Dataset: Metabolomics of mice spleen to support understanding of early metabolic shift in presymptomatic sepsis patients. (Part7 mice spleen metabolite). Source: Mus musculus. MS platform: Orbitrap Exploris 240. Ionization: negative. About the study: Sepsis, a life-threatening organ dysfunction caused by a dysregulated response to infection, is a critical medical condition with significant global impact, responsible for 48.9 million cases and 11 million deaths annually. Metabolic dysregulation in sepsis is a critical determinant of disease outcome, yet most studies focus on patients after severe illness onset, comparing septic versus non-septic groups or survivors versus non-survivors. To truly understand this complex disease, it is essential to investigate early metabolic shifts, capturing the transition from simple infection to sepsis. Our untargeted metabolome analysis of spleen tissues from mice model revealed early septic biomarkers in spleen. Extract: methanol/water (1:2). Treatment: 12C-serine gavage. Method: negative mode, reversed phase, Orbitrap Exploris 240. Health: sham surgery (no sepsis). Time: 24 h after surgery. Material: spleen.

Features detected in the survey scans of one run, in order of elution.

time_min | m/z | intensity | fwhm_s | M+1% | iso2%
8.52 | 201.889 | 4.1e5 | 57 | - | -
8.52 | 148.879 | 3.8e5 | 41 | - | -
8.52 | 129.867 | 1.4e5 | 51 | - | -
8.52 | 293.885 | 1.1e5 | 39 | - | -
8.52 | 180.906 | 8.9e4 | 41 | - | -
8.52 | 226.900 | 8.6e4 | 57 | - | -
8.52 | 242.887 | 8.5e4 | 42 | - | -
8.53 | 333.136 | 2.2e5 | 3 | - | -
8.53 | 350.125 | 1.8e5 | 3 | - | -
8.53 | 401.123 | 1.0e5 | 3 | - | -
8.54 | 136.902 | 6.1e4 | 58 | - | -
8.54 | 316.801 | 6.0e4 | 62 | - | -
8.55 | 297.827 | 6.4e4 | 40 | - | -
8.56 | 223.901 | 8.9e4 | 4 | - | -
8.56 | 173.909 | 5.9e4 | 40 | - | -
8.57 | 122.894 | 8.9e4 | 48 | - | -
8.57 | 433.128 | 6.0e4 | 7 | - | -
8.58 | 169.925 | 2.3e5 | 61 | - | -
8.58 | 365.140 | 1.7e5 | 8 | - | -
8.58 | 91.912 | 1.5e5 | 56 | - | -
8.58 | 123.878 | 9.8e4 | 40 | - | -
8.58 | 216.864 | 7.1e4 | 40 | - | -
8.58 | 554.720 | 5.9e4 | 71 | - | -
8.58 | 465.787 | 5.8e4 | 60 | - | -
8.58 | 325.833 | 5.7e4 | 69 | - | -
8.59 | 207.837 | 3.0e5 | 42 | - | -
8.59 | 289.934 | 2.5e5 | 57 | - | -
8.59 | 303.913 | 1.6e5 | 67 | - | -
8.59 | 209.834 | 1.2e5 | 39 | - | -
8.60 | 228.846 | 1.5e5 | 40 | - | -
8.60 | 521.774 | 1.2e5 | 78 | - | -
8.60 | 233.861 | 8.5e4 | 40 | - | -
8.62 | 233.155 | 5.7e4 | 5 | - | -
8.63 | 466.816 | 7.4e4 | 45 | - | -
8.64 | 220.896 | 8.9e4 | 22 | - | -
8.64 | 473.836 | 7.0e4 | 71 | - | -
8.64 | 151.884 | 6.0e4 | 50 | - | -
8.66 | 123.902 | 2.1e5 | 18 | - | -
8.66 | 252.916 | 1.7e5 | 59 | - | -
8.66 | 223.901 | 1.3e5 | 8 | - | -
8.66 | 670.780 | 7.2e4 | 61 | - | -
8.66 | 526.851 | 5.8e4 | 41 | - | -
8.66 | 93.909 | 5.7e4 | 53 | - | -
8.67 | 234.924 | 4.7e5 | 59 | - | -
8.67 | 213.915 | 4.1e5 | 60 | - | -
8.67 | 158.908 | 1.9e5 | 61 | - | -
8.67 | 240.872 | 1.3e5 | 42 | - | -
8.67 | 247.902 | 8.5e4 | 40 | - | -
8.67 | 209.923 | 7.4e4 | 30 | - | -
8.68 | 238.875 | 3.5e5 | 41 | - | -
8.68 | 248.904 | 3.4e5 | 57 | - | -
8.68 | 157.899 | 2.3e5 | 55 | - | -
8.68 | 219.863 | 1.9e5 | 42 | - | -
8.68 | 133.907 | 1.6e5 | 60 | - | -
8.68 | 214.867 | 1.4e5 | 40 | - | -
8.68 | 150.877 | 1.3e5 | 40 | - | -
8.68 | 159.897 | 1.3e5 | 57 | - | -
8.68 | 163.897 | 1.1e5 | 60 | - | -
8.68 | 302.912 | 6.0e4 | 40 | - | -
8.68 | 324.881 | 6.0e4 | 48 | - | -
8.69 | 313.239 | 2.5e5 | 3 | - | -
8.69 | 458.161 | 8.8e4 | 3 | - | -
8.69 | 448.132 | 8.3e4 | 3 | - | -
8.71 | 242.944 | 1.8e5 | 77 | - | -
8.71 | 514.894 | 6.4e4 | 42 | - | -
8.71 | 216.883 | 6.0e4 | 36 | - | -
8.73 | 230.843 | 1.1e5 | 40 | - | -
8.73 | 207.976 | 6.8e4 | 42 | - | -
8.75 | 371.901 | 9.5e4 | 76 | - | -
8.75 | 219.951 | 9.1e4 | 8 | - | -
8.75 | 281.902 | 7.6e4 | 53 | - | -
8.76 | 238.937 | 1.5e5 | 49 | - | -
8.76 | 186.904 | 1.4e5 | 52 | - | -
8.76 | 223.902 | 1.1e5 | 4 | - | -
8.76 | 200.859 | 9.8e4 | 3 | - | -
8.76 | 656.715 | 8.0e4 | 26 | - | -
8.76 | 235.858 | 6.1e4 | 55 | - | -
8.76 | 146.931 | 5.7e4 | 69 | - | -
8.77 | 602.793 | 9.2e4 | 63 | - | -
8.79 | 197.963 | 1.3e5 | 46 | - | -
8.80 | 547.204 | 3.6e5 | 5 | - | -
8.80 | 538.167 | 3.0e5 | 5 | 51 | 21
8.80 | 692.203 | 1.3e5 | 5 | - | -
8.80 | 761.198 | 1.2e5 | 5 | 43 | -
8.80 | 390.907 | 1.1e5 | 7 | - | -
8.80 | 203.082 | 1.1e5 | 11 | - | -
8.80 | 677.238 | 9.4e4 | 5 | - | -
8.80 | 561.174 | 8.6e4 | 4 | - | -
8.80 | 203.074 | 7.9e4 | 3 | - | -
8.80 | 293.178 | 5.9e4 | 3 | - | -
8.81 | 625.224 | 5.3e5 | 5 | 38 | 27
8.81 | 536.171 | 4.8e5 | 5 | - | -
8.81 | 470.288 | 4.6e5 | 3 | 32 | -
8.81 | 540.234 | 4.5e5 | 4 | 41 | 12
8.81 | 552.234 | 4.2e5 | 3 | 40 | 32
8.81 | 912.507 | 4.1e5 | 3 | 57 | 47
8.81 | 657.161 | 3.6e5 | 4 | 38 | 35
8.81 | 537.175 | 2.8e5 | 3 | - | -
8.81 | 421.227 | 2.7e5 | 5 | 17 | -
8.81 | 923.543 | 2.6e5 | 3 | 56 | 38
8.81 | 410.299 | 2.4e5 | 3 | - | -
8.81 | 615.268 | 2.3e5 | 5 | - | -
8.81 | 456.304 | 2.0e5 | 3 | - | -
8.81 | 624.216 | 1.9e5 | 5 | - | -
8.81 | 609.251 | 1.8e5 | 5 | - | -
8.81 | 527.275 | 1.7e5 | 5 | 24 | -
8.81 | 647.206 | 1.5e5 | 4 | 34 | -
8.81 | 188.942 | 1.5e5 | 10 | - | -
8.81 | 565.239 | 1.4e5 | 5 | 42 | -
8.81 | 494.228 | 1.4e5 | 3 | 37 | -
8.81 | 136.863 | 1.4e5 | 8 | - | -
8.81 | 496.284 | 1.3e5 | 3 | - | -
8.81 | 523.289 | 1.3e5 | 3 | - | -
8.81 | 560.182 | 1.3e5 | 5 | - | -
8.81 | 113.989 | 1.3e5 | 8 | - | -
8.81 | 501.202 | 1.2e5 | 3 | - | -
8.81 | 110.976 | 1.2e5 | 5 | - | -
8.81 | 598.240 | 1.2e5 | 3 | 38 | 42
8.81 | 469.264 | 1.1e5 | 4 | - | -
8.81 | 561.232 | 9.7e4 | 4 | - | -
8.81 | 703.167 | 9.7e4 | 5 | 47 | 68
8.81 | 572.147 | 9.2e4 | 3 | - | -
8.81 | 553.211 | 8.9e4 | 3 | - | -
8.81 | 687.193 | 8.6e4 | 4 | - | -
8.81 | 326.187 | 8.6e4 | 3 | - | -
8.81 | 555.239 | 8.1e4 | 3 | - | -
8.81 | 203.087 | 8.0e4 | 5 | - | -
8.81 | 569.306 | 7.8e4 | 3 | - | -
8.81 | 574.145 | 7.8e4 | 4 | - | -
8.81 | 709.467 | 7.7e4 | 3 | - | -
8.81 | 555.195 | 6.8e4 | 4 | - | -
8.81 | 248.922 | 6.4e4 | 10 | - | -
8.81 | 574.224 | 6.4e4 | 3 | - | -
8.81 | 755.181 | 6.3e4 | 4 | - | -
8.81 | 935.512 | 5.8e4 | 3 | - | -
8.82 | 723.482 | 5.5e5 | 3 | 50 | -
8.82 | 102.949 | 4.0e5 | 112 | - | -
8.82 | 693.211 | 2.9e5 | 5 | 27 | 31
8.82 | 579.218 | 2.9e5 | 5 | 30 | -
8.82 | 541.264 | 2.8e5 | 4 | 23 | 54
8.82 | 559.176 | 2.1e5 | 5 | - | -
8.82 | 403.953 | 2.0e5 | 6 | 26 | -
8.82 | 725.149 | 2.0e5 | 5 | 44 | 41
8.82 | 913.588 | 1.6e5 | 3 | 58 | -
8.82 | 265.148 | 1.6e5 | 4 | - | -
8.82 | 255.929 | 1.5e5 | 7 | - | -
8.82 | 620.223 | 1.4e5 | 4 | 46 | -
8.82 | 715.199 | 1.0e5 | 4 | 45 | -
8.82 | 737.497 | 9.3e4 | 3 | - | -
8.82 | 229.937 | 9.3e4 | 7 | - | -
8.82 | 217.952 | 8.7e4 | 8 | - | -
8.82 | 495.266 | 8.3e4 | 3 | - | -
8.82 | 683.256 | 8.2e4 | 5 | - | -
8.82 | 633.227 | 7.8e4 | 4 | - | -
8.82 | 615.194 | 7.7e4 | 4 | - | -
8.82 | 185.947 | 7.3e4 | 11 | - | -
8.82 | 509.236 | 7.2e4 | 3 | - | -
8.82 | 647.132 | 7.0e4 | 3 | - | -
8.82 | 936.516 | 6.7e4 | 3 | - | -
8.82 | 353.200 | 6.6e4 | 3 | - | -
8.82 | 683.181 | 6.5e4 | 3 | - | -
8.82 | 655.165 | 5.7e4 | 3 | - | -
8.82 | 186.934 | 5.6e4 | 8 | - | -
8.84 | 548.196 | 2.9e5 | 5 | 48 | 10
8.84 | 793.136 | 1.0e5 | 6 | - | -
8.84 | 614.187 | 6.3e4 | 5 | - | -
8.84 | 611.156 | 5.9e4 | 3 | - | -
8.84 | 175.942 | 5.9e4 | 7 | - | -
8.85 | 384.161 | 2.3e5 | 7 | - | -
8.85 | 569.206 | 2.0e5 | 6 | 43 | -
8.85 | 446.161 | 2.0e5 | 3 | - | -
8.85 | 455.187 | 1.0e5 | 4 | - | -
8.85 | 393.250 | 6.7e4 | 3 | - | -
8.85 | 171.947 | 5.7e4 | 9 | - | -
8.86 | 436.132 | 1.8e5 | 3 | - | -
8.86 | 394.152 | 1.0e5 | 3 | - | -
8.86 | 445.149 | 9.0e4 | 3 | - | -
8.86 | 472.109 | 7.7e4 | 3 | - | -
8.87 | 377.162 | 1.1e5 | 3 | - | -
8.91 | 119.907 | 1.5e5 | 6 | - | -
8.91 | 219.951 | 9.3e4 | 14 | - | -
8.92 | 462.878 | 8.6e4 | 33 | - | -
8.93 | 521.991 | 4.1e5 | 3 | 43 | 55
8.93 | 223.900 | 1.1e5 | 16 | - | -
8.93 | 544.997 | 9.4e4 | 3 | - | -
8.93 | 200.859 | 9.2e4 | 4 | - | -
8.93 | 530.025 | 7.9e4 | 3 | - | -
8.93 | 147.947 | 5.5e4 | 20 | - | -
8.95 | 312.837 | 5.6e4 | 7 | - | -
8.97 | 379.156 | 3.2e5 | 6 | 19 | -
8.97 | 447.144 | 1.1e5 | 7 | - | -
8.97 | 396.146 | 1.0e5 | 7 | - | -
8.97 | 525.087 | 9.2e4 | 6 | - | -
8.97 | 593.075 | 8.0e4 | 5 | - | -
8.97 | 661.062 | 5.7e4 | 6 | - | -
8.97 | 515.131 | 5.5e4 | 5 | - | -
8.98 | 223.902 | 1.2e5 | 14 | - | -
8.99 | 457.099 | 8.8e4 | 6 | - | -
9.00 | 313.175 | 7.0e4 | 6 | - | -
9.02 | 164.836 | 5.9e4 | 64 | - | -
